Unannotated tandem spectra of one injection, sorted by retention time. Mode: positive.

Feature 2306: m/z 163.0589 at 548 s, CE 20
```text
93.0696 [4%]
103.0541 [26%]
120.0804 [100%]
```

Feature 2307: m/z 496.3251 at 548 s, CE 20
```text
86.0954 [5%]
104.1072 [95%]
105.1103 [5%]
116.0703 [5%]
184.0726 [100%]
185.0759 [7%]
478.3280 [10%]
```

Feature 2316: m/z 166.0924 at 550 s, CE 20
```text
93.0699 [4%]
103.0542 [26%]
120.0805 [100%]
121.0837 [8%]
```

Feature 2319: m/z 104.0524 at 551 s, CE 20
```text
77.0389 [100%]
```

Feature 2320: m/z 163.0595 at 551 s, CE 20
```text
103.0543 [29%]
120.0806 [100%]
```

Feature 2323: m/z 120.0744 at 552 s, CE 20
```text
70.0651 [6%]
77.0381 [24%]
91.0539 [36%]
93.0699 [17%]
95.0493 [18%]
103.0540 [100%]
104.0571 [10%]
105.0446 [40%]
118.0870 [23%]
```

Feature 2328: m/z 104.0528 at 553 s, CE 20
```text
103.0551 [100%]
```

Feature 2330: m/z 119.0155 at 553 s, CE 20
```text
70.0648 [24%]
71.0682 [51%]
73.0282 [11%]
74.9894 [6%]
77.0056 [8%]
77.0388 [17%]
91.0537 [25%]
93.0698 [18%]
95.0490 [21%]
103.0541 [100%]
104.0567 [10%]
105.0448 [31%]
```

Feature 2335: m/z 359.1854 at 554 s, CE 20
```text
212.0942 [100%]
213.0969 [6%]
```

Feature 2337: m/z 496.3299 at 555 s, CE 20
```text
86.0958 [8%]
104.1071 [90%]
105.1108 [5%]
130.0856 [31%]
132.1021 [7%]
184.0726 [100%]
185.0760 [4%]
478.3292 [10%]
```

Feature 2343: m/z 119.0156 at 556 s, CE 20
```text
70.0648 [24%]
71.0686 [42%]
73.0105 [11%]
73.0286 [33%]
74.9900 [15%]
77.0057 [46%]
77.0389 [21%]
91.0540 [32%]
93.0695 [16%]
95.0490 [14%]
103.0541 [100%]
105.0455 [29%]
119.0159 [14%]
```

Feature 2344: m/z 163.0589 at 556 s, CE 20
```text
93.0703 [5%]
103.0544 [26%]
120.0806 [100%]
```

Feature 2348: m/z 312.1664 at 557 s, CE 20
```text
86.0962 [59%]
130.0858 [21%]
132.1014 [100%]
133.1051 [8%]
```

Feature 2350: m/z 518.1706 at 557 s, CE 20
```text
104.0528 [12%]
104.1070 [10%]
130.0856 [6%]
133.0310 [12%]
148.0963 [16%]
150.0577 [100%]
151.0607 [8%]
184.0717 [12%]
518.1725 [5%]
```

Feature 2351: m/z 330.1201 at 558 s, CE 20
```text
102.0554 [5%]
104.0532 [30%]
133.0313 [22%]
150.0578 [100%]
151.0606 [6%]
152.0541 [6%]
```

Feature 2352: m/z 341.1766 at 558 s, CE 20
```text
212.0940 [100%]
213.0974 [7%]
```

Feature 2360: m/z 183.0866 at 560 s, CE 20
```text
69.0327 [100%]
```

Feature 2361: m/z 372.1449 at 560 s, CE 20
```text
85.0279 [17%]
103.0499 [10%]
104.0528 [18%]
116.0707 [7%]
130.0852 [8%]
132.1020 [7%]
133.0308 [20%]
144.0656 [9%]
148.0967 [8%]
150.0577 [100%]
151.0605 [7%]
152.0529 [6%]
223.0913 [59%]
370.2972 [9%]
```

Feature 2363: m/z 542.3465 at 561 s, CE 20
```text
86.0962 [14%]
130.0859 [24%]
132.1014 [100%]
133.1053 [7%]
393.2432 [6%]
```

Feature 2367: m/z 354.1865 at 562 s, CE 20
```text
84.0808 [5%]
85.0284 [10%]
86.0962 [12%]
97.0287 [5%]
103.0501 [15%]
130.0860 [100%]
131.0891 [10%]
132.1012 [28%]
144.0646 [19%]
162.0752 [6%]
223.0919 [64%]
224.0952 [5%]
```

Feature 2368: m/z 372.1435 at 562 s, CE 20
```text
85.0285 [16%]
103.0501 [9%]
104.0531 [20%]
132.1017 [5%]
133.0315 [19%]
144.0646 [13%]
148.0961 [8%]
150.0577 [100%]
151.0598 [8%]
162.0755 [5%]
223.0923 [51%]
370.2943 [9%]
```

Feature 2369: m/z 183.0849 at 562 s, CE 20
```text
69.0331 [100%]
```

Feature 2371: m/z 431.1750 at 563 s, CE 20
```text
94.0654 [24%]
132.1008 [6%]
136.0744 [13%]
163.0849 [6%]
192.0646 [46%]
193.0676 [6%]
209.0913 [100%]
210.0940 [14%]
212.0941 [15%]
223.0903 [6%]
394.2499 [5%]
```

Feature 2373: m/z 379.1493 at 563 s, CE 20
```text
132.1012 [12%]
212.0943 [19%]
301.1164 [14%]
319.1273 [46%]
320.1306 [11%]
361.1385 [30%]
379.1498 [100%]
```

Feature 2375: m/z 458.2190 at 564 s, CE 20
```text
86.0960 [17%]
132.1015 [100%]
456.3315 [47%]
```

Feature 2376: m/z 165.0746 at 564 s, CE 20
```text
93.0696 [6%]
103.0544 [25%]
120.0805 [100%]
121.0840 [9%]
124.0500 [5%]
```

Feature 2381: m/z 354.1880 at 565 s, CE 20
```text
85.0284 [19%]
86.0962 [31%]
97.0284 [8%]
103.0502 [22%]
126.0545 [7%]
127.0492 [7%]
130.0859 [40%]
132.1014 [58%]
144.0651 [30%]
162.0755 [10%]
180.0854 [7%]
205.0802 [9%]
223.0916 [100%]
224.0957 [7%]
```

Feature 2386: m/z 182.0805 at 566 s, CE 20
```text
91.0541 [76%]
92.0576 [8%]
95.0489 [32%]
107.0489 [6%]
118.0649 [4%]
119.0490 [46%]
120.0521 [6%]
123.0440 [56%]
136.0421 [6%]
136.0753 [100%]
137.0781 [11%]
147.0428 [16%]
165.0539 [23%]
```

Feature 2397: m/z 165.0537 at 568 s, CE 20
```text
77.0387 [10%]
91.0543 [22%]
95.0494 [73%]
96.0532 [4%]
103.0544 [17%]
105.0453 [15%]
119.0488 [45%]
120.0807 [51%]
123.0440 [100%]
124.0494 [17%]
147.0439 [11%]
149.0454 [10%]
```

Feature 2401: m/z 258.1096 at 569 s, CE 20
```text
86.0964 [22%]
104.1071 [100%]
105.1102 [5%]
124.9994 [30%]
184.0725 [11%]
258.1095 [27%]
```

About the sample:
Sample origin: Homo sapiens
MS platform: Bruker Impact II QqTOF
Study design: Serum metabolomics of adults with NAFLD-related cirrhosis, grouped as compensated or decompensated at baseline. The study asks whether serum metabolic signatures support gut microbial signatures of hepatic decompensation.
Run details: method: HILIC; SeQuant ZIC-pHILIC Column; Bruker Impact II QqTOF; clinical group: decompensated NAFLD-related cirrhosis; material: serum; chromatography: HILIC; SeQuant ZIC-pHILIC Column
Data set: Cirrhosis-related metabolomics study
Accession: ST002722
